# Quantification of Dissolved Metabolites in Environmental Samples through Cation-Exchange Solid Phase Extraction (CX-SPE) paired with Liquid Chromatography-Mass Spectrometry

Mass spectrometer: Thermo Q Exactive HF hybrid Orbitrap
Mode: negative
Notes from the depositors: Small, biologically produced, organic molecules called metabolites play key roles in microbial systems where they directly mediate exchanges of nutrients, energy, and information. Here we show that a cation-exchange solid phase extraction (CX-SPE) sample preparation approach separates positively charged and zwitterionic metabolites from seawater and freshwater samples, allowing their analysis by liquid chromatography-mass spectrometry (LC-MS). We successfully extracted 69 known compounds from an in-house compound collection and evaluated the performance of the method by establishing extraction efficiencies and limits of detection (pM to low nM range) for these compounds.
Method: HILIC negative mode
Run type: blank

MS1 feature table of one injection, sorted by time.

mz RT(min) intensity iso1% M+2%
192.089 20.49 3.6e4 - -
206.047 20.49 3.4e4 - -
107.037 20.50 7.7e4 - -
101.023 20.52 1.2e5 - -
101.060 20.54 1.3e5 - -
96.969 20.54 1.1e5 - -
212.134 20.54 6.0e4 - -
215.083 20.54 3.8e4 - -
61.998 20.55 7.8e4 - -
211.062 20.55 4.6e4 - -
176.065 20.57 4.6e4 - -
188.046 20.58 3.5e4 - -
133.040 20.60 2.4e5 - -
188.057 20.60 1.4e5 - -
137.054 20.60 7.9e4 - -
61.027 20.60 7.4e4 - -
122.987 20.60 7.0e4 - -
164.065 20.60 6.9e4 - -
124.059 20.60 4.9e4 - -
223.074 20.60 4.8e4 - -
201.089 20.60 4.6e4 - -
152.082 20.60 4.6e4 - -
143.071 20.60 4.5e4 - -
173.969 20.60 4.2e4 - -
83.032 20.60 3.8e4 - -
220.084 20.62 7.5e4 - -
264.899 20.62 5.5e4 - -
129.045 20.62 4.7e4 - -
251.105 20.62 4.5e4 - -
110.071 20.62 4.3e4 - -
134.972 20.62 3.4e4 - -
61.017 20.63 2.2e5 - -
61.017 20.63 1.4e5 - -
211.912 20.63 7.9e4 - -
330.871 20.63 3.4e4 - -
131.061 20.65 4.1e4 - -
75.993 20.66 4.9e4 - -
61.116 20.68 1.5e5 - -
170.996 20.68 3.9e4 - -
186.067 20.70 5.3e4 - -
229.073 20.70 5.1e4 - -
202.062 20.70 3.5e4 - -
114.935 20.71 7.5e4 - -
135.038 20.71 5.4e4 - -
259.095 20.71 4.2e4 - -
66.017 20.71 4.0e4 - -
93.019 20.71 4.0e4 - -
96.032 20.71 4.0e4 - -
69.016 20.71 3.9e4 - -
152.983 20.73 4.2e4 - -
232.925 20.73 4.1e4 - -
252.101 20.73 3.4e4 - -
61.001 20.75 2.3e5 - -
227.028 20.76 5.6e4 - -
188.082 20.76 4.7e4 - -
192.089 20.76 4.4e4 - -
113.023 20.76 3.8e4 - -
271.095 20.76 3.6e4 - -
111.038 20.76 3.4e4 - -
199.062 20.79 9.8e4 - -
76.990 20.79 5.8e4 - -
273.111 20.79 5.5e4 - -
200.957 20.79 5.2e4 - -
125.899 20.79 5.1e4 - -
119.043 20.79 4.9e4 - -
139.014 20.79 4.6e4 - -
124.040 20.79 4.6e4 - -
257.116 20.79 4.5e4 - -
188.046 20.79 4.5e4 - -
181.052 20.79 4.0e4 - -
157.086 20.79 3.4e4 - -
206.163 20.79 3.4e4 - -
89.013 20.81 2.1e5 - -
242.105 20.81 7.4e4 - -
253.085 20.81 6.5e4 - -
92.013 20.81 5.4e4 - -
224.094 20.81 4.7e4 - -
84.990 20.81 4.0e4 - -
144.043 20.81 3.6e4 - -
135.035 20.81 3.5e4 - -
140.965 20.83 7.3e4 - -
238.109 20.83 4.2e4 - -
114.055 20.84 3.4e4 - -
82.048 20.88 3.9e4 - -
160.070 20.89 4.9e4 - -
117.020 20.91 1.1e5 - -
227.058 20.91 8.9e4 - -
244.084 20.91 6.5e4 - -
208.934 20.91 5.5e4 - -
163.070 20.91 4.0e4 - -
170.072 20.91 3.9e4 - -
256.085 20.91 3.6e4 - -
214.081 20.92 2.8e5 - -
246.100 20.92 6.2e4 - -
195.052 20.92 4.9e4 - -
336.869 20.92 4.8e4 - -
187.098 20.92 4.8e4 - -
126.066 20.92 4.2e4 - -
88.039 20.92 4.0e4 - -
159.011 20.92 3.8e4 - -
310.878 20.92 3.7e4 - -
316.894 20.92 3.4e4 - -
156.943 20.94 3.8e4 - -
354.879 21.02 7.9e4 - -
79.956 21.02 4.3e4 - -
195.067 21.02 3.5e4 - -
242.069 21.02 3.4e4 - -
121.029 21.05 1.3e5 - -
172.070 21.05 6.1e4 - -
61.010 21.05 4.4e4 - -
392.864 21.05 4.0e4 - -
123.019 21.07 2.3e5 - -
110.043 21.07 1.8e5 - -
117.020 21.07 1.6e5 - -
61.116 21.07 1.5e5 - -
129.030 21.07 1.4e5 - -
112.039 21.07 1.3e5 - -
158.035 21.07 1.1e5 - -
115.014 21.07 1.0e5 - -
176.082 21.07 9.6e4 - -
217.073 21.07 8.2e4 - -
117.045 21.07 8.1e4 - -
207.089 21.07 7.4e4 - -
84.044 21.07 7.4e4 - -
228.070 21.07 7.0e4 - -
212.017 21.07 6.8e4 - -
153.066 21.07 6.7e4 - -
61.027 21.07 6.7e4 - -
170.047 21.07 6.4e4 - -
93.019 21.07 6.4e4 - -
230.069 21.07 6.2e4 - -
273.111 21.07 4.9e4 - -
102.019 21.07 4.9e4 - -
137.071 21.07 4.7e4 - -
66.017 21.07 4.4e4 - -
124.039 21.07 3.6e4 - -
144.056 21.09 2.6e5 - -
180.077 21.09 9.2e4 - -
232.084 21.09 9.2e4 - -
146.055 21.09 9.1e4 - -
149.035 21.09 8.8e4 - -
157.011 21.09 8.0e4 - -
189.041 21.09 5.9e4 - -
146.046 21.09 5.8e4 - -
108.032 21.09 5.0e4 - -
197.083 21.09 4.7e4 - -
149.071 21.09 4.5e4 - -
103.029 21.09 3.9e4 - -
242.176 21.09 3.8e4 - -
101.060 21.10 1.2e5 - -
101.035 21.10 9.6e4 - -
128.034 21.10 8.8e4 - -
180.041 21.10 6.4e4 - -
143.045 21.10 4.5e4 - -
107.060 21.10 4.1e4 - -
187.073 21.10 4.1e4 - -
346.873 21.10 3.7e4 - -
84.019 21.12 1.8e5 - -
141.030 21.12 9.3e4 - -
94.040 21.12 8.1e4 - -
123.030 21.12 7.8e4 - -
218.105 21.12 5.5e4 - -
128.046 21.12 4.3e4 - -
188.082 21.12 4.3e4 - -
207.052 21.12 4.2e4 - -
231.100 21.12 3.8e4 - -
197.058 21.12 3.6e4 - -
165.066 21.12 3.5e4 - -
257.080 21.12 3.4e4 - -
113.035 21.13 2.8e5 - -
161.046 21.13 2.7e5 - -
173.046 21.13 2.7e5 - -
140.046 21.13 2.7e5 - -
146.035 21.13 2.5e5 - -
166.062 21.13 2.5e5 - -
202.073 21.13 2.5e5 - -
190.073 21.13 2.5e5 - -
152.046 21.13 2.4e5 - -
114.019 21.13 2.2e5 - -
139.051 21.13 2.0e5 - -
94.004 21.13 2.0e5 - -
100.039 21.13 2.0e5 - -
127.050 21.13 1.9e5 - -
216.089 21.13 1.9e5 - -
201.078 21.13 1.9e5 - -
150.030 21.13 1.9e5 - -
120.019 21.13 1.9e5 - -
135.056 21.13 1.8e5 - -
98.035 21.13 1.6e5 - -
193.073 21.13 1.6e5 - -
184.063 21.13 1.5e5 - -
135.030 21.13 1.4e5 - -
104.024 21.13 1.4e5 - -
110.024 21.13 1.3e5 - -
210.079 21.13 1.3e5 - -
151.062 21.13 1.3e5 - -
179.057 21.13 1.3e5 - -
176.046 21.13 1.3e5 - -
151.051 21.13 1.2e5 - -
158.046 21.13 1.2e5 - -
203.093 21.13 1.2e5 - -
126.030 21.13 1.2e5 - -
137.046 21.13 1.2e5 - -
154.062 21.13 1.1e5 - -
99.055 21.13 1.1e5 - -
147.031 21.13 1.1e5 - -
155.046 21.13 1.0e5 - -
87.019 21.13 1.0e5 - -
169.051 21.13 1.0e5 - -
135.019 21.13 9.7e4 - -
162.030 21.13 9.6e4 - -
162.078 21.13 9.5e4 - -
141.066 21.13 9.5e4 - -
203.057 21.13 9.2e4 - -
172.051 21.13 9.1e4 - -
95.060 21.13 8.9e4 - -
243.100 21.13 8.7e4 - -
182.057 21.13 8.4e4 - -
115.050 21.13 7.9e4 - -
219.089 21.13 7.6e4 - -
156.041 21.13 7.1e4 - -
237.090 21.13 6.8e4 - -
167.046 21.13 6.8e4 - -
192.078 21.13 6.6e4 - -
215.094 21.13 6.4e4 - -
206.068 21.13 6.3e4 - -
93.045 21.13 6.1e4 - -
112.051 21.13 5.6e4 - -
257.116 21.13 5.4e4 - -
119.048 21.13 4.9e4 - -
96.044 21.13 4.9e4 - -
223.083 21.13 4.8e4 - -
196.073 21.13 4.8e4 - -
142.061 21.13 4.7e4 - -
208.073 21.13 4.4e4 - -
64.006 21.13 4.3e4 - -
244.906 21.13 3.9e4 - -
216.053 21.13 3.7e4 - -
226.110 21.13 3.5e4 - -
173.035 21.13 3.5e4 - -
177.078 21.15 2.9e5 - -
116.024 21.15 2.4e5 - -
164.046 21.15 2.4e5 - -
146.072 21.15 2.2e5 - -
138.030 21.15 2.0e5 - -
178.062 21.15 1.6e5 - -
134.071 21.15 1.5e5 - -
205.073 21.15 1.5e5 - -
117.020 21.15 1.3e5 - -
177.041 21.15 9.6e4 - -
255.100 21.15 8.6e4 - -
165.041 21.15 7.9e4 - -
190.062 21.15 7.6e4 - -
168.077 21.15 7.5e4 - -
168.041 21.15 7.4e4 - -
112.014 21.15 6.2e4 - -
181.073 21.15 6.1e4 - -
164.057 21.15 6.0e4 - -
139.062 21.15 5.2e4 - -
174.042 21.15 5.0e4 - -
336.869 21.15 4.4e4 - -
271.096 21.15 4.2e4 - -
115.003 21.15 4.2e4 - -
96.987 21.15 4.0e4 - -
221.104 21.15 3.9e4 - -
90.970 21.17 1.8e5 - -
174.067 21.17 1.5e5 - -
161.083 21.17 1.2e5 - -
115.039 21.17 1.0e5 - -
126.019 21.17 6.1e4 - -
121.059 21.17 5.5e4 - -
204.913 21.17 5.3e4 - -
215.057 21.17 4.6e4 - -
231.089 21.17 4.4e4 - -
173.969 21.17 4.0e4 - -
235.084 21.17 3.7e4 - -
198.954 21.17 3.7e4 - -
188.065 21.18 4.0e4 - -
259.096 21.18 3.9e4 - -
195.088 21.18 3.8e4 - -
61.002 21.20 1.8e5 - -
414.846 21.20 5.3e4 - -
61.017 21.22 2.4e5 - -
143.107 21.22 1.0e5 - -
211.912 21.22 6.9e4 - -
212.237 21.22 4.5e4 - -
134.024 21.22 3.8e4 - -
185.046 21.23 7.3e4 - -
75.993 21.23 5.8e4 - -
212.131 21.25 7.7e4 - -
204.078 21.25 4.0e4 - -
87.008 21.26 1.1e5 - -
117.020 21.28 1.2e5 - -
154.025 21.28 4.6e4 - -
227.069 21.28 3.5e4 - -
61.998 21.30 6.6e4 - -
268.925 21.30 6.3e4 - -
144.020 21.30 5.5e4 - -
157.086 21.30 4.2e4 - -
228.051 21.30 3.6e4 - -
88.039 21.30 3.4e4 - -
188.083 21.31 4.5e4 - -
96.996 21.33 4.5e4 - -
206.163 21.33 3.8e4 - -
146.965 21.34 4.3e4 - -
93.019 21.36 5.4e4 - -
125.899 21.36 4.6e4 - -
221.068 21.36 4.5e4 - -
187.098 21.36 3.5e4 - -
169.061 21.36 3.4e4 - -
149.054 21.38 8.5e4 - -
180.958 21.39 7.9e4 - -
132.039 21.39 6.6e4 - -
108.045 21.39 6.1e4 - -
139.014 21.39 5.0e4 - -
151.070 21.39 4.7e4 - -
129.045 21.39 4.2e4 - -
61.002 21.41 1.9e5 - -
94.040 21.41 7.2e4 - -
61.027 21.41 6.9e4 - -
194.057 21.41 5.7e4 - -
125.899 21.41 5.5e4 - -
69.016 21.41 4.8e4 - -
209.068 21.41 4.3e4 - -
109.941 21.41 4.3e4 - -
271.096 21.41 4.3e4 - -
223.083 21.41 4.3e4 - -
99.008 21.41 4.2e4 - -
122.043 21.41 3.7e4 - -
198.954 21.41 3.6e4 - -
215.057 21.41 3.5e4 - -
61.017 21.43 1.9e5 - -
115.075 21.44 1.0e5 - -
133.014 21.44 4.7e4 - -
339.201 21.44 3.5e4 - -
61.017 21.46 2.5e5 - -
137.940 21.46 8.9e4 - -
212.133 21.46 6.1e4 - -
173.035 21.46 4.6e4 - -
228.932 21.47 2.5e5 - -
294.904 21.47 1.1e5 - -
102.055 21.47 6.4e4 - -
227.026 21.47 4.9e4 - -
229.073 21.47 3.4e4 - -
96.976 21.51 2.9e5 - -
191.094 21.51 1.3e5 - -
117.020 21.51 1.2e5 - -
85.028 21.51 8.3e4 - -
116.034 21.51 7.5e4 - -
96.019 21.51 5.4e4 - -
148.015 21.51 3.7e4 - -
108.027 21.51 3.5e4 - -
61.002 21.52 1.6e5 - -
106.016 21.54 4.4e4 - -
